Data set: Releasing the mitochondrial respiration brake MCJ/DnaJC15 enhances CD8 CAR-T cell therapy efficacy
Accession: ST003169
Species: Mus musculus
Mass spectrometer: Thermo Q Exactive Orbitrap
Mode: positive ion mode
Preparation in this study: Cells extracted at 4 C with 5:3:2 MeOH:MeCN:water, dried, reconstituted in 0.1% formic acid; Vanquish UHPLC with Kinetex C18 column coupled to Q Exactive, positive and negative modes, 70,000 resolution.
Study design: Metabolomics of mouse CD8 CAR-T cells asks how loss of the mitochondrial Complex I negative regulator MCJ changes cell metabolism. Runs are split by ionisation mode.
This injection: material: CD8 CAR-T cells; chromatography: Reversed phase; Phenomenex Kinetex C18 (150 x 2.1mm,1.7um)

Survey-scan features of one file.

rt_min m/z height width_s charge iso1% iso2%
1.86 181.086 4.0e4 2 - - -
1.86 115.964 7.0e5 9 - - -
1.86 284.207 7.0e5 2 1 14 -
1.86 118.086 2.2e5 29 - - -
1.86 90.008 1.3e5 2 - - -
1.86 312.238 9.9e4 2 - - -
1.86 76.039 7.7e4 6 - - -
1.86 131.974 7.5e4 13 - - -
1.86 140.068 7.0e4 7 - - -
1.86 149.978 6.0e4 2 - - -
1.86 330.163 5.8e4 9 - - -
1.86 265.105 5.8e4 5 - - -
1.86 101.012 5.7e4 4 - - -
1.86 584.375 5.7e4 2 - - -
1.86 313.162 4.7e4 4 - - -
1.86 252.157 4.5e4 2 - - -
1.87 194.115 8.6e5 2 1 9 -
1.87 113.964 7.7e5 15 - - -
1.87 223.988 3.4e5 25 - - -
1.87 117.960 3.1e5 9 - - -
1.87 155.107 1.8e5 4 - - -
1.87 289.162 1.5e5 1 - - -
1.87 143.959 1.1e5 12 - - -
1.87 267.180 1.0e5 2 - - -
1.87 123.040 8.0e4 7 - - -
1.87 586.336 6.9e4 2 - - -
1.87 94.546 6.9e4 8 - - -
1.87 139.018 6.8e4 5 - - -
1.87 217.191 6.5e4 1 - - -
1.87 149.988 5.7e4 5 - - -
1.87 344.215 5.1e4 3 - - -
1.87 237.110 4.6e4 3 - - -
1.87 83.038 3.9e4 2 - - -
1.87 94.045 6.9e5 14 - - -
1.87 186.981 3.6e5 12 - - -
1.87 111.519 2.9e5 11 - - -
1.87 444.177 1.3e5 2 - - -
1.87 91.009 9.9e4 10 - - -
1.87 287.146 9.8e4 3 - - -
1.87 169.134 8.3e4 2 - - -
1.87 375.098 7.3e4 2 - - -
1.87 341.157 6.9e4 5 - - -
1.87 225.535 6.6e4 2 - - -
1.87 295.152 6.3e4 5 - - -
1.87 323.146 6.1e4 8 - - -
1.87 185.989 5.7e4 7 - - -
1.88 156.991 7.3e5 11 - - -
1.88 113.017 5.5e5 11 - - -
1.88 158.986 3.6e5 9 - - -
1.88 122.547 2.3e5 10 - - -
1.88 169.086 1.9e5 6 - - -
1.88 140.996 1.1e5 9 - - -
1.88 295.212 9.7e4 2 - - -
1.88 191.115 8.9e4 3 - - -
1.88 235.094 7.9e4 4 - - -
1.88 173.117 6.3e4 3 - - -
1.88 157.988 4.7e4 5 - - -
1.88 568.325 4.6e4 2 - - -
1.88 253.216 4.5e4 4 - - -
1.88 581.256 4.4e4 3 - - -
1.88 143.107 4.0e4 5 - - -
1.88 273.167 6.3e5 3 1 12 -
1.88 109.522 2.1e5 16 - - -
1.88 564.257 1.1e5 6 - - -
1.88 622.299 7.9e4 3 - - -
1.88 120.026 7.1e4 11 - - -
1.88 311.146 6.6e4 6 - - -
1.88 640.310 6.0e4 5 - - -
1.88 144.066 5.4e4 9 - - -
1.88 550.347 3.9e4 2 - - -
1.88 180.990 3.8e4 3 - - -
1.88 183.988 3.8e4 3 - - -
1.89 184.986 9.4e5 12 - - -
1.89 381.112 4.8e5 2 1 17 -
1.89 251.185 4.6e5 3 1 14 -
1.89 365.241 8.2e4 4 - - -
1.89 286.058 6.5e4 2 - - -
1.89 567.277 6.1e4 7 - - -
1.89 592.289 5.3e4 5 - - -
1.89 594.305 5.3e4 6 - - -
1.89 160.984 4.9e4 7 - - -
1.89 280.264 4.5e4 3 - - -
1.89 177.091 3.8e4 2 - - -
1.89 355.064 6.1e5 2 1 21 -
1.89 112.520 3.9e5 10 - - -
1.89 160.043 2.0e5 2 - - -
1.89 271.151 1.1e5 1 - - -
1.89 325.162 7.4e4 7 - - -
1.89 241.106 6.4e4 4 - - -
1.89 133.975 5.4e4 6 - - -
1.89 175.090 5.3e4 8 - - -
1.89 608.284 5.1e4 5 - - -
1.89 119.957 4.2e4 4 - - -
1.89 258.170 4.1e4 2 - - -
1.89 111.522 9.5e5 11 - - -
1.89 441.246 2.4e5 4 1 21 -
1.89 137.133 1.9e5 3 - - -
1.89 114.017 1.5e5 11 - - -
1.89 198.149 1.4e5 2 - - -
1.89 460.284 1.1e5 7 - - -
1.89 216.159 1.0e5 2 - - -
1.89 508.231 8.0e4 5 - - -
1.89 536.263 6.9e4 5 - - -
1.89 97.065 5.1e4 3 - - -
1.89 552.257 3.8e4 3 - - -
1.90 246.243 8.6e5 2 1 12 -
1.90 115.076 4.5e5 4 - - -
1.90 248.165 2.2e5 3 - - -
1.90 141.983 2.0e5 11 - - -
1.90 285.131 1.6e5 5 - - -
1.90 99.014 1.1e5 6 - - -
1.90 271.115 9.4e4 4 - - -
1.90 269.136 7.9e4 4 - - -
1.90 238.141 7.7e4 2 - - -
1.90 280.175 7.3e4 2 - - -
1.90 188.979 6.2e4 7 - - -
1.90 138.055 5.4e4 1 - - -
1.90 388.190 4.9e4 3 - - -
1.90 230.139 4.7e4 3 - - -
1.90 139.988 4.6e5 11 - - -
1.90 552.294 1.8e5 5 1 27 -
1.90 291.195 1.1e5 4 - - -
1.90 588.288 9.3e4 6 2 75 -
1.90 153.055 6.6e4 3 - - -
1.90 152.995 5.4e4 10 - - -
1.90 311.233 5.3e4 2 - - -
1.90 339.141 5.0e4 6 - - -
1.90 306.857 4.4e4 4 - - -
1.90 333.215 4.2e4 1 - - -
1.90 111.081 4.0e4 6 - - -
1.91 90.008 1.4e5 5 - - -
1.91 445.278 9.6e4 3 - - -
1.91 410.762 8.2e4 10 - - -
1.91 267.157 7.9e4 2 - - -
1.91 227.164 6.7e4 5 - - -
1.91 307.152 6.3e4 6 - - -
1.91 133.033 5.3e4 4 - - -
1.91 343.173 5.0e4 5 - - -
1.91 452.774 4.6e4 3 - - -
1.91 467.779 4.5e4 4 - - -
1.91 411.304 3.8e4 2 - - -
1.91 459.782 2.2e5 6 - - -
1.91 309.167 1.1e5 3 - - -
1.91 303.058 8.0e4 10 - - -
1.91 387.855 7.9e4 5 - - -
1.91 409.737 7.2e4 6 - - -
1.91 241.144 4.9e4 5 - - -
1.91 279.159 4.1e4 2 - - -
1.91 199.133 3.8e4 2 - - -
1.92 392.527 1.4e5 5 3 68 -
1.92 521.258 6.6e4 5 - - -
1.92 199.169 6.3e4 5 - - -
1.92 472.790 6.0e4 5 - - -
1.92 445.766 5.7e4 4 - - -
1.92 345.188 5.7e4 2 - - -
1.92 279.120 5.2e4 3 - - -
1.92 125.096 4.8e4 4 - - -
1.92 574.277 4.0e4 2 - - -
1.92 228.159 3.8e4 2 - - -
1.92 450.758 3.7e4 2 - - -
1.92 548.262 1.9e5 7 - - -
1.92 274.165 4.7e4 3 - - -
1.92 186.149 4.7e4 4 - - -
1.92 401.327 4.6e4 2 - - -
1.92 235.133 4.1e4 3 - - -
1.93 309.227 5.8e5 3 1 15 -
1.93 331.209 4.4e5 3 1 12 -
1.93 114.074 3.9e5 8 - - -
1.93 510.283 1.3e5 3 1 39 -
1.93 494.252 1.0e5 6 - - -
1.93 284.911 7.9e4 8 - - -
1.93 283.154 7.7e4 9 - - -
1.93 111.018 7.6e4 5 - - -
1.93 293.136 7.1e4 5 - - -
1.93 416.745 6.9e4 4 - - -
1.93 788.612 5.7e4 2 - - -
1.93 410.239 5.4e4 4 - - -
1.93 265.144 4.6e4 3 - - -
1.93 131.534 9.7e5 12 - - -
1.93 270.170 1.3e5 3 - - -
1.93 209.013 1.2e5 10 - - -
1.93 493.244 5.8e4 6 - - -
1.93 251.125 3.8e4 3 - - -
1.93 185.115 9.2e5 2 1 6 -
1.93 109.101 8.7e5 4 1 6 -
1.93 347.231 7.1e5 2 1 16 -
1.93 325.249 6.9e5 3 1 25 -
1.93 163.133 6.9e5 3 1 7 -
1.93 127.112 3.9e5 3 - - -
1.93 345.227 2.7e5 4 1 24 -
1.93 207.018 2.3e5 12 - - -
1.93 212.164 2.1e5 2 - - -
1.93 230.175 1.8e5 2 - - -
1.93 145.122 1.7e5 3 - - -
1.93 130.522 1.5e5 20 - - -
1.93 177.127 1.3e5 3 - - -
1.93 165.991 1.0e5 10 - - -
1.93 110.519 8.7e4 13 - - -
1.93 594.341 8.5e4 8 - - -
1.93 252.157 7.5e4 2 - - -
